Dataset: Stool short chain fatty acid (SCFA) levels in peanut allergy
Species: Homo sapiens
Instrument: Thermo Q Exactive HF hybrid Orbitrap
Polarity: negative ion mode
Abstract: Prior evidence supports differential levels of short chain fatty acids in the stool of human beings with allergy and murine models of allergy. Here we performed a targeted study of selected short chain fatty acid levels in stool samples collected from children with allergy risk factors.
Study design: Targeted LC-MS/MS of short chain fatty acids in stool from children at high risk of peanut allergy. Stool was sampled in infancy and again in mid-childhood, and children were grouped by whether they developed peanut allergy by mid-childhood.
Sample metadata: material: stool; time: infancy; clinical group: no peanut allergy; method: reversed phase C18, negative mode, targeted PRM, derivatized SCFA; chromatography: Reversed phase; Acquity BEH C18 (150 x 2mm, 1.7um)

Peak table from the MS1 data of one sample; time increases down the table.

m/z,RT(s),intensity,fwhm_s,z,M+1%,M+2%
362.8761,564,2.1e4,13,-,-,-
271.9213,564,2.0e4,12,-,-,-
407.8727,564,9.2e3,10,-,-,-
476.0029,564,6.2e3,2,-,-,-
187.8606,564,5.9e3,9,-,-,-
242.8761,564,5.1e3,10,-,-,-
247.9238,565,1.6e4,12,-,-,-
332.0774,565,1.4e4,3,-,-,-
241.8826,565,1.3e4,11,-,-,-
356.8312,565,1.0e4,11,-,-,-
467.0552,565,6.5e3,2,-,-,-
168.9054,565,5.9e3,9,-,-,-
171.0194,565,5.7e3,2,-,-,-
466.9527,565,5.7e3,2,-,-,-
271.9249,565,7.9e3,9,-,-,-
232.7640,565,6.8e3,10,-,-,-
464.9556,565,6.1e3,2,-,-,-
411.8554,565,5.7e3,4,-,-,-
166.9072,565,1.7e4,11,-,-,-
199.8992,565,8.8e3,7,-,-,-
438.8746,565,5.6e3,7,-,-,-
230.8870,566,1.7e4,12,-,-,-
293.8852,566,1.6e4,11,-,-,-
277.9145,566,1.5e4,11,-,-,-
187.9414,566,1.3e4,13,-,-,-
307.8909,566,1.3e4,12,-,-,-
209.9351,566,1.2e4,13,-,-,-
363.8700,566,7.2e3,11,-,-,-
435.8946,566,5.2e3,7,-,-,-
259.9196,566,7.2e3,7,-,-,-
309.8568,566,7.1e3,6,-,-,-
300.9195,566,6.6e3,9,-,-,-
255.9221,566,5.7e3,8,-,-,-
265.8513,566,1.3e4,11,-,-,-
294.9537,566,1.1e4,12,-,-,-
263.8896,566,6.1e3,9,-,-,-
181.9263,566,5.6e3,9,-,-,-
253.9552,567,1.7e4,12,-,-,-
159.8861,567,1.1e4,12,-,-,-
164.8355,567,8.8e3,9,-,-,-
180.8128,567,7.7e3,10,-,-,-
459.1280,567,7.3e3,3,-,-,-
490.0974,567,6.9e3,1,-,-,-
295.8821,567,5.8e3,10,-,-,-
416.8474,567,5.6e3,6,-,-,-
247.9625,567,5.4e3,4,-,-,-
222.8858,567,5.3e3,4,-,-,-
172.9291,567,9.8e3,11,-,-,-
339.9122,567,9.4e3,4,-,-,-
445.0223,567,5.8e3,2,-,-,-
398.8871,567,5.1e3,3,-,-,-
308.0893,567,8.2e3,3,-,-,-
458.1440,567,8.0e3,3,-,-,-
336.0763,568,2.0e4,3,-,-,-
235.8641,568,6.6e3,3,-,-,-
338.0734,568,6.5e3,2,-,-,-
430.8625,568,8.7e3,11,-,-,-
443.8316,568,7.7e3,10,-,-,-
368.8901,568,1.9e4,13,-,-,-
361.8728,568,1.9e4,13,-,-,-
227.1290,568,9.3e3,3,-,-,-
296.8906,568,5.2e3,4,-,-,-
155.8734,569,7.8e3,11,-,-,-
171.0657,569,1.5e4,13,-,-,-
437.2764,569,1.1e4,3,-,-,-
350.9243,569,1.1e4,10,-,-,-
181.0500,569,7.0e3,2,-,-,-
174.9963,569,2.2e4,8,-,-,-
427.8590,569,2.0e4,13,-,-,-
308.9165,570,2.1e4,2,-,-,-
442.0048,570,2.5e4,4,-,-,-
333.1056,571,2.9e4,4,-,-,-
337.1003,571,2.6e4,4,-,-,-
343.1707,571,1.7e4,4,-,-,-
434.0283,571,1.5e4,3,-,-,-
338.0119,571,2.9e4,7,-,-,-
174.9142,571,2.9e4,4,-,-,-
380.0514,571,2.9e4,4,-,-,-
215.0097,571,2.7e4,5,-,-,-
343.0439,571,2.6e4,4,-,-,-
369.1863,571,2.3e4,3,-,-,-
278.0941,572,2.9e4,4,-,-,-
277.0147,572,2.5e4,3,-,-,-
303.1164,572,2.2e4,5,-,-,-
180.9295,572,1.4e4,7,-,-,-
478.2474,572,1.9e4,3,-,-,-
174.9973,572,1.7e4,3,-,-,-
163.9401,572,1.5e4,2,-,-,-
252.9241,573,2.4e4,4,-,-,-
204.9663,573,1.7e4,1,-,-,-
166.9259,574,3.0e4,3,-,-,-
192.9322,574,1.2e4,2,-,-,-
309.8705,574,7.2e3,4,-,-,-
180.8121,574,1.0e4,3,-,-,-
397.2214,574,7.4e3,2,-,-,-
237.1074,574,1.1e4,1,-,-,-
266.1310,575,2.6e4,3,-,-,-
312.1367,575,2.6e4,3,-,-,-
336.1763,575,2.3e4,4,1,21,-
272.9546,575,6.5e3,46,-,-,-
226.9007,575,5.8e3,5,-,-,-
295.9057,575,5.9e3,44,-,-,-
199.0972,575,5.3e3,3,-,-,-
174.9969,575,1.8e4,2,-,-,-
329.1268,575,1.0e4,2,-,-,-
242.1763,575,6.9e3,28,-,-,-
227.1288,576,9.2e3,5,-,-,-
165.9312,576,5.5e3,4,-,-,-
417.9259,576,5.5e3,2,-,-,-
469.9138,576,5.1e3,29,-,-,-
181.0500,576,5.9e3,2,-,-,-
363.8764,576,5.2e3,8,-,-,-
308.1567,577,1.4e4,7,-,-,-
180.8123,577,7.7e3,8,-,-,-
324.8593,577,6.4e3,75,-,-,-
189.0165,577,5.3e3,4,-,-,-
421.0912,577,5.2e3,2,-,-,-
391.8887,577,5.2e3,5,-,-,-
235.9884,577,6.3e3,2,-,-,-
324.8827,577,6.2e3,9,-,-,-
416.8475,577,6.2e3,56,-,-,-
187.8733,577,5.4e3,4,-,-,-
339.9115,577,6.8e3,2,-,-,-
290.9496,577,5.6e3,16,-,-,-
305.8612,577,5.4e3,8,-,-,-
392.8470,577,5.3e3,4,-,-,-
220.9128,578,5.2e3,15,-,-,-
174.9974,578,2.0e4,3,-,-,-
151.0393,578,1.3e4,15,-,-,-
171.9802,578,1.2e4,3,-,-,-
169.0500,578,6.8e3,61,-,-,-
162.9818,578,6.3e3,54,-,-,-
300.9196,578,5.9e3,6,-,-,-
321.9431,578,5.4e3,3,-,-,-
235.9907,578,1.4e4,10,-,-,-
239.1887,578,1.0e4,5,-,-,-
181.0157,578,9.7e3,6,-,-,-
318.0623,578,7.6e3,5,-,-,-
322.9048,578,5.3e3,4,-,-,-
259.9196,579,7.6e3,19,-,-,-
234.1582,579,7.3e3,11,-,-,-
339.9122,579,9.3e3,3,-,-,-
342.8254,579,5.7e3,4,-,-,-
223.9020,580,7.7e3,9,-,-,-
212.0199,580,5.4e3,19,-,-,-
174.9960,580,2.1e4,5,-,-,-
174.9160,581,5.6e3,1,-,-,-
234.7616,581,5.5e3,6,-,-,-
323.9097,581,5.3e3,10,-,-,-
152.9247,581,5.6e3,9,-,-,-
345.8647,581,5.8e3,11,-,-,-
438.2798,582,1.4e4,12,-,-,-
381.0888,582,9.3e3,3,-,-,-
315.0741,582,2.2e4,3,-,-,-
440.1332,582,1.7e4,3,-,-,-
339.9120,582,7.7e3,2,-,-,-
199.8993,582,7.6e3,11,-,-,-
471.2198,582,7.1e3,4,-,-,-
351.9013,582,6.2e3,48,-,-,-
476.1099,582,5.8e3,2,-,-,-
235.8618,583,1.5e4,10,-,-,-
242.8762,583,5.6e3,34,-,-,-
366.8879,583,6.1e3,15,-,-,-
165.0187,583,6.0e3,12,-,-,-
237.9562,583,5.7e3,9,-,-,-
283.9473,583,5.6e3,27,-,-,-
336.0820,583,1.2e4,4,-,-,-
304.0130,583,5.9e3,4,-,-,-
392.8470,583,5.5e3,3,-,-,-
302.0150,584,5.4e3,3,-,-,-
215.0097,584,1.8e4,3,-,-,-
272.0449,584,5.7e3,2,-,-,-
223.0854,584,1.2e4,5,-,-,-
204.0776,584,9.7e3,3,-,-,-
232.9982,584,5.8e3,3,-,-,-
339.9120,585,7.7e3,4,-,-,-
306.1212,585,5.5e3,4,-,-,-
243.0109,585,5.1e3,7,-,-,-
259.0687,585,2.5e4,4,-,-,-
235.9906,585,1.5e4,5,-,-,-
174.9967,585,2.0e4,5,-,-,-
181.0160,585,1.0e4,5,-,-,-
169.0864,585,5.3e3,9,-,-,-
192.0410,585,1.5e4,4,-,-,-
155.0706,586,5.3e3,5,-,-,-
345.0958,586,6.0e3,3,-,-,-
475.8606,586,5.4e3,32,-,-,-
211.0974,586,5.2e3,10,-,-,-
360.1732,587,7.4e3,2,-,-,-
170.8326,587,7.2e3,30,-,-,-
285.0481,587,6.0e3,2,-,-,-
339.9111,588,7.1e3,5,-,-,-
415.8673,588,5.4e3,18,-,-,-
354.9579,588,6.6e3,4,-,-,-
453.2866,588,1.4e4,2,-,-,-
189.0165,588,5.1e3,14,-,-,-
407.2810,588,7.7e3,2,-,-,-
197.0428,588,5.1e3,15,-,-,-
305.8611,589,5.1e3,16,-,-,-
235.8622,589,1.5e4,5,-,-,-
344.1006,589,6.0e3,2,-,-,-
162.8928,589,5.4e3,29,-,-,-
194.9664,589,5.2e3,16,-,-,-
326.8549,589,6.2e3,50,-,-,-
234.9764,590,7.6e3,2,-,-,-
234.7616,590,7.3e3,51,-,-,-
407.1881,590,5.2e3,1,-,-,-
200.9192,590,5.2e3,12,-,-,-
210.9290,590,5.1e3,5,-,-,-
226.9696,590,6.5e3,81,-,-,-
207.9570,590,6.2e3,3,-,-,-
215.0097,591,2.1e4,2,-,-,-
429.1171,591,9.1e3,2,-,-,-
209.9188,591,5.6e3,17,-,-,-
235.9907,591,1.5e4,4,-,-,-
300.9195,591,7.1e3,14,-,-,-
174.9967,591,1.9e4,4,-,-,-
232.7640,591,8.2e3,21,-,-,-
226.1106,591,7.0e3,46,-,-,-
230.7664,592,7.0e3,31,-,-,-
187.8732,592,5.9e3,23,-,-,-
489.8304,592,5.9e3,11,-,-,-
362.9415,592,5.8e3,7,-,-,-
297.8275,592,5.1e3,4,-,-,-
394.9765,592,1.9e4,29,-,-,-
181.9264,592,6.3e3,74,-,-,-
322.9046,592,5.8e3,3,-,-,-
247.9626,592,5.5e3,11,-,-,-
235.8615,592,1.4e4,4,-,-,-
339.9123,592,8.3e3,4,-,-,-
183.9126,592,5.3e3,5,-,-,-
174.9145,593,2.0e4,8,-,-,-
270.0888,593,1.7e4,3,-,-,-
225.9156,593,5.9e3,30,-,-,-
294.9857,593,8.9e3,21,-,-,-
259.9185,594,5.7e3,6,-,-,-
363.8892,594,5.6e3,8,-,-,-
418.8467,594,5.2e3,5,-,-,-
482.8781,594,5.1e3,7,-,-,-
301.9348,594,6.4e3,22,-,-,-
339.9119,594,6.8e3,1,-,-,-
415.8674,595,5.1e3,4,-,-,-
460.1055,595,8.8e3,3,-,-,-
354.8968,595,5.7e3,8,-,-,-
327.1144,595,1.1e4,3,-,-,-
171.0194,595,5.5e3,10,-,-,-
264.1186,595,1.6e4,3,-,-,-
164.8355,595,9.5e3,17,-,-,-
431.2294,595,6.3e3,2,-,-,-
348.8597,595,5.6e3,24,-,-,-
210.8838,595,5.2e3,13,-,-,-
339.9118,596,5.7e3,1,-,-,-
310.1242,596,1.4e4,3,-,-,-
267.8871,596,5.3e3,17,-,-,-
323.9282,597,1.7e4,3,-,-,-
325.9260,597,1.1e4,3,-,-,-
180.8129,597,8.1e3,30,-,-,-
188.9511,597,1.9e4,2,-,-,-
398.8873,597,5.5e3,16,-,-,-
339.9121,598,8.5e3,3,-,-,-
241.1447,598,5.9e3,5,-,-,-
219.8625,598,5.2e3,29,-,-,-
336.1764,598,7.6e3,5,-,-,-
188.9511,599,2.7e4,2,-,-,-
345.0846,599,2.0e4,3,-,-,-
251.1267,599,1.4e4,3,-,-,-
331.0803,599,1.3e4,3,-,-,-
489.8303,599,5.4e3,5,-,-,-
174.9964,599,2.2e4,10,-,-,-
235.9902,599,1.5e4,10,-,-,-
181.0157,599,1.1e4,10,-,-,-
207.9840,599,5.8e3,26,-,-,-
243.0106,599,5.8e3,13,-,-,-
363.8893,599,5.7e3,10,-,-,-
256.9393,599,7.0e3,12,-,-,-
188.9511,600,2.9e4,1,-,-,-
230.1479,600,7.7e3,4,-,-,-
339.9121,600,8.1e3,4,-,-,-
340.8242,600,2.3e4,5,-,-,-
342.8219,601,8.6e3,6,-,-,-
370.0834,601,6.0e3,3,-,-,-
165.9313,601,6.0e3,18,-,-,-
189.0165,601,5.7e3,5,-,-,-
307.0876,601,5.7e3,3,-,-,-
284.9324,601,5.4e3,22,-,-,-
344.2296,601,5.3e3,3,-,-,-
338.8262,601,1.2e4,6,-,-,-
199.8993,601,9.2e3,8,-,-,-
234.1582,602,6.1e3,50,-,-,-
226.8998,602,6.0e3,2,-,-,-
188.9511,602,3.0e4,2,-,-,-
152.9247,602,7.3e3,19,-,-,-
354.9579,603,5.3e3,23,-,-,-
235.8611,603,1.4e4,10,-,-,-
174.9140,603,1.9e4,9,-,-,-
193.9318,603,5.2e3,38,-,-,-
210.0962,603,2.8e4,5,-,-,-
168.9055,603,6.5e3,12,-,-,-
183.9127,603,5.6e3,15,-,-,-
366.9312,604,6.2e3,33,-,-,-
258.9364,604,6.0e3,10,-,-,-
438.8747,604,5.6e3,30,-,-,-
287.9131,604,5.1e3,22,-,-,-
256.1021,604,6.4e3,4,-,-,-
232.9982,604,5.9e3,15,-,-,-
190.9481,604,2.0e4,11,-,-,-
246.0733,604,7.0e3,2,-,-,-
174.9968,605,2.1e4,3,-,-,-
235.9909,605,1.4e4,3,-,-,-
243.0112,605,5.1e3,4,-,-,-
215.9301,605,2.8e4,3,-,-,-
356.9414,605,6.0e3,60,-,-,-
197.9228,605,6.0e3,37,-,-,-
366.0618,605,5.2e3,2,-,-,-
368.1146,606,7.1e3,3,-,-,-
341.0955,606,1.4e4,2,-,-,-
495.8468,606,6.1e3,77,-,-,-
174.9144,606,2.0e4,3,-,-,-
202.0200,606,1.5e4,3,-,-,-
235.8622,606,1.4e4,4,-,-,-
165.0429,606,1.0e4,4,-,-,-
393.0809,606,9.4e3,4,-,-,-
227.0422,606,7.2e3,3,-,-,-
482.8782,606,5.3e3,22,-,-,-
363.8765,607,5.3e3,27,-,-,-
361.9553,607,1.6e4,2,-,-,-
363.9531,607,9.6e3,3,-,-,-
338.1920,607,6.2e3,2,-,-,-
410.8131,607,5.1e3,5,-,-,-
366.8880,608,6.6e3,18,-,-,-
210.9298,608,5.1e3,7,-,-,-
360.1248,608,1.8e4,5,-,-,-
365.1164,608,1.1e4,3,-,-,-
243.0106,608,5.4e3,17,-,-,-
287.9130,608,5.2e3,3,-,-,-
174.9966,609,2.0e4,6,-,-,-
235.9906,609,1.5e4,5,-,-,-
169.0863,609,1.3e4,11,-,-,-
181.0157,609,1.0e4,5,-,-,-
473.2530,609,7.8e3,3,-,-,-
207.9842,609,5.2e3,16,-,-,-
318.9526,609,5.2e3,8,-,-,-
451.2710,609,2.3e4,3,-,-,-
405.2653,609,1.2e4,3,-,-,-
339.9120,609,9.9e3,9,-,-,-
174.9156,609,1.4e4,3,-,-,-
235.8636,609,1.0e4,3,-,-,-
341.1970,609,5.4e3,3,-,-,-
212.0199,610,5.4e3,15,-,-,-
327.1641,610,6.3e3,21,-,-,-
317.1086,610,7.6e3,3,-,-,-
301.0582,611,1.6e4,3,-,-,-
314.0900,611,5.3e3,1,-,-,-
165.9312,611,6.1e3,2,-,-,-
215.0097,612,1.7e4,2,-,-,-
165.0550,612,1.2e4,11,-,-,-
171.0194,612,5.5e3,15,-,-,-
310.8582,612,5.1e3,8,-,-,-
363.8892,613,5.6e3,8,-,-,-
473.2528,613,1.8e4,2,1,33,-
168.9054,613,6.1e3,13,-,-,-
206.0569,613,2.5e4,3,-,-,-
222.8858,613,6.0e3,8,-,-,-
205.0868,613,1.1e4,9,-,-,-
323.9097,613,5.7e3,5,-,-,-
179.9807,613,5.3e3,11,-,-,-
276.9226,614,5.8e3,9,-,-,-
339.9121,614,9.4e3,3,-,-,-
210.9280,614,5.1e3,8,-,-,-
223.9021,614,8.8e3,38,-,-,-
321.9430,614,5.4e3,11,-,-,-
165.9310,615,5.7e3,6,-,-,-
266.9104,615,5.5e3,48,-,-,-
174.9140,615,2.1e4,5,-,-,-
161.0350,615,1.9e4,3,-,-,-
235.8612,615,1.5e4,5,-,-,-
259.9196,615,7.3e3,27,-,-,-
242.8761,615,5.6e3,34,-,-,-
338.1920,615,2.8e4,3,1,14,-
215.0097,615,2.1e4,1,-,-,-
188.9510,615,1.2e4,2,-,-,-
401.1878,615,8.5e3,2,-,-,-
339.9119,615,8.1e3,2,-,-,-
192.9707,615,5.3e3,3,-,-,-
308.8989,615,5.2e3,2,-,-,-
197.8895,616,6.5e3,62,-,-,-
187.8732,616,6.2e3,15,-,-,-
309.8705,616,5.4e3,14,-,-,-
226.8711,616,5.4e3,3,-,-,-
183.9127,616,5.3e3,7,-,-,-
228.9636,616,6.0e3,49,-,-,-
217.9628,616,1.1e4,4,-,-,-
400.9099,617,5.3e3,14,-,-,-
264.1186,617,1.4e4,2,-,-,-
188.9510,617,8.7e3,2,-,-,-
283.9473,617,5.8e3,13,-,-,-
410.8787,617,5.3e3,4,-,-,-
318.0927,617,2.1e4,3,1,23,-
425.0862,617,1.1e4,2,-,-,-
381.0887,617,1.1e4,3,-,-,-
